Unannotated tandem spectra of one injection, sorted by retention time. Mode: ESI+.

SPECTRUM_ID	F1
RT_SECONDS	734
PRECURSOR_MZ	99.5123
m/z;Relative (%)
78.9966;14.7
88.0051;45.6
96.9669;16.2
97.0096;100.0
98.0059;39.7

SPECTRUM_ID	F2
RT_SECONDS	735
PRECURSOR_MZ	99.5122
m/z;Relative (%)
78.9986;10.1
88.0052;30.3
97.0096;100.0
97.1323;8.3

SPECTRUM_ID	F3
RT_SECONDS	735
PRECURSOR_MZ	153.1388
m/z;Relative (%)
111.0541;12.2
135.9267;11.8
148.9586;9.0
153.1366;100.0

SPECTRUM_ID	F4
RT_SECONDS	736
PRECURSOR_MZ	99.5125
m/z;Relative (%)
74.9343;8.7
80.9401;10.4
88.0045;27.7
96.9053;13.9
97.0099;100.0

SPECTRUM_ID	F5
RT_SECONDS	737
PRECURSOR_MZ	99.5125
m/z;Relative (%)
88.0040;32.2
91.0102;13.8
96.9468;14.6
97.0086;100.0

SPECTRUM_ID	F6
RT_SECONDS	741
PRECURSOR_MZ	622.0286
m/z;Relative (%)
267.9431;5.0
284.8116;4.1
351.9575;4.2
477.9900;3.6
540.0005;3.8
558.0179;3.4
573.3585;3.7
619.3678;16.1
620.3646;4.2
622.0287;100.0

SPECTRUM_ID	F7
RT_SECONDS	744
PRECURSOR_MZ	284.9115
m/z;Relative (%)
210.8857;20.8
238.8761;19.6
251.9086;32.9
252.1214;18.8
256.8931;44.2
258.8911;22.1
259.8888;18.8
261.8937;100.0
279.9026;78.8
283.2802;20.8

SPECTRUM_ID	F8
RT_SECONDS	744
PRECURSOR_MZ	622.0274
m/z;Relative (%)
243.9402;5.9
244.9264;4.7
289.9397;8.5
393.9728;4.7
540.0071;6.7
558.0158;4.0
619.3669;18.9
620.3493;7.6
620.3922;5.1
622.0286;100.0

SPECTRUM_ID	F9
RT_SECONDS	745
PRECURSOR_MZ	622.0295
m/z;Relative (%)
184.8871;3.5
190.9000;5.5
351.9610;5.9
393.9697;4.5
540.0010;3.1
574.3663;3.1
619.3655;21.1
619.4537;3.3
620.3764;6.9
622.0294;100.0

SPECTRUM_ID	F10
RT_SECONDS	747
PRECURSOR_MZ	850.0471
m/z;Relative (%)
117.0915;4.7
175.1344;11.0
233.1732;8.6
431.9531;6.0
655.9638;4.2
675.9908;6.1
808.0004;100.0
809.0057;14.4
809.1562;3.7
850.0500;38.2

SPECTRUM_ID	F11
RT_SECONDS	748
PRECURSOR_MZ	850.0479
m/z;Relative (%)
175.1361;4.7
175.9910;3.4
233.1777;9.1
451.9637;3.8
655.9715;4.7
675.9811;7.6
808.0034;100.0
809.0038;14.4
814.5351;4.2
850.0481;49.6

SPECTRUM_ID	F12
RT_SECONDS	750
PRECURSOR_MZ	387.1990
m/z;Relative (%)
80.9460;22.3
132.9853;13.5
162.9067;14.3
326.8884;14.3
339.3463;21.1
344.7696;20.3
385.2240;27.9
385.2514;37.5
385.2864;47.0
387.1988;100.0

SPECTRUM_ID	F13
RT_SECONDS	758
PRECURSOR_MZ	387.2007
m/z;Relative (%)
137.0075;9.1
184.8928;8.9
258.9632;9.6
341.1075;9.1
341.1942;18.2
342.7731;18.0
385.2267;20.1
385.2570;32.7
385.2917;32.7
387.1989;100.0

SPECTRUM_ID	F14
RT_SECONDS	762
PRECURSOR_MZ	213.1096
m/z;Relative (%)
97.1036;7.2
114.0505;10.3
130.0835;14.8
151.9409;6.2
167.0386;6.5
176.9214;4.8
213.1112;100.0

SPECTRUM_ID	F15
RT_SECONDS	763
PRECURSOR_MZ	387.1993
m/z;Relative (%)
140.1556;6.5
196.1726;7.2
236.1047;6.7
324.8147;6.7
341.1846;10.1
346.7839;7.0
356.8120;6.3
385.2583;38.9
385.2916;20.0
387.1985;100.0

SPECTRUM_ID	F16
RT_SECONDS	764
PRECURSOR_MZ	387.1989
m/z;Relative (%)
80.9465;12.5
216.9245;13.1
218.9191;13.8
254.9990;9.6
341.1953;22.8
343.2704;11.2
352.8558;9.6
355.2711;9.9
385.2597;79.2
387.1985;100.0

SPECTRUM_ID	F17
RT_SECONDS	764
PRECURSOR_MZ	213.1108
m/z;Relative (%)
82.9478;6.6
97.0686;5.9
130.0865;23.8
166.0986;7.7
166.9576;7.2
174.9611;8.4
185.9972;5.2
206.9490;4.3
211.0873;5.0
213.1108;100.0

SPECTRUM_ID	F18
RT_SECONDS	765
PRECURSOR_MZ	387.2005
m/z;Relative (%)
90.9772;8.9
163.9641;8.6
188.9362;9.7
327.8739;9.4
352.2823;7.9
385.1497;8.6
385.2087;10.2
385.2567;41.1
385.3000;25.4
387.2008;100.0

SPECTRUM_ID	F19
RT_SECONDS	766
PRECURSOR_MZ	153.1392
m/z;Relative (%)
109.0737;12.3
117.9621;9.5
133.9747;12.3
153.1413;100.0

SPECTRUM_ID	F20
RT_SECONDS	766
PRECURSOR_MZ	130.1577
m/z;Relative (%)
84.0794;15.0
88.0015;21.8
105.9483;24.5
111.0228;27.9
112.0770;18.4
116.9715;23.1
119.0117;15.0
119.9695;21.1
120.0277;50.3
130.1578;100.0

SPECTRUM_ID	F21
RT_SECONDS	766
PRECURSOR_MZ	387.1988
m/z;Relative (%)
139.0876;10.9
184.8914;9.6
258.9394;9.0
269.9270;9.8
283.1573;11.7
342.9138;10.1
351.1097;9.3
353.7910;11.4
385.2586;43.8
387.1998;100.0

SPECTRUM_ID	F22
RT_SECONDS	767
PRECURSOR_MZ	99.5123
m/z;Relative (%)
87.0046;16.4
88.0029;33.6
92.9494;15.8
97.0097;100.0

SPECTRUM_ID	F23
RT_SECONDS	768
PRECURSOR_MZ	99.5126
m/z;Relative (%)
87.0031;11.2
88.0047;27.3
92.9474;10.3
97.0090;100.0
98.0047;26.0

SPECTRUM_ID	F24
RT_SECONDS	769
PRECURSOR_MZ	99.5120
m/z;Relative (%)
87.0422;8.5
87.1099;4.3
88.0022;42.2
89.0027;7.8
97.0097;100.0
98.0082;28.4

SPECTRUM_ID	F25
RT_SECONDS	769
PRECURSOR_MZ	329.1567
m/z;Relative (%)
82.9452;8.9
162.9095;13.9
220.8660;9.8
232.8698;10.1
235.8990;25.4
253.9095;9.2
263.8921;20.1
281.8998;16.0
284.8203;9.8
329.1605;100.0

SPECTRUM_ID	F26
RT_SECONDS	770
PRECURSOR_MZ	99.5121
m/z;Relative (%)
88.0059;12.3
88.9996;10.8
96.0106;10.8
97.0113;100.0

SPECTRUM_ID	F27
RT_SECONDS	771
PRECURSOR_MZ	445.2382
m/z;Relative (%)
82.9424;6.5
140.0692;8.3
162.9075;11.6
217.0050;7.1
230.9663;6.2
399.2334;11.6
410.9816;6.2
443.2975;10.8
443.3350;12.1
445.2413;100.0

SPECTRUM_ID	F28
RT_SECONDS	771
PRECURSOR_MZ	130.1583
m/z;Relative (%)
109.0967;6.8
111.0163;12.1
118.9273;12.1
118.9639;8.3
127.9160;9.1
130.1599;100.0

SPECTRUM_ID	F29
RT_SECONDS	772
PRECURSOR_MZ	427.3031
m/z;Relative (%)
182.9625;6.5
190.9041;12.4
336.3443;9.3
351.3444;6.9
361.8233;10.5
365.1883;6.7
425.2113;14.8
425.2950;6.9
425.3723;6.5
427.3045;100.0

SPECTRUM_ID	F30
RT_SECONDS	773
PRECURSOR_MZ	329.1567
m/z;Relative (%)
158.9707;28.4
162.9051;16.6
235.8986;21.0
253.9077;19.7
262.8930;17.0
263.8965;43.7
282.9006;22.7
293.0760;17.0
308.0438;18.8
329.1602;100.0

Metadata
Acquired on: maXis
Sample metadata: run type: blank
Dataset: CalTech murine model autism study
Keywords: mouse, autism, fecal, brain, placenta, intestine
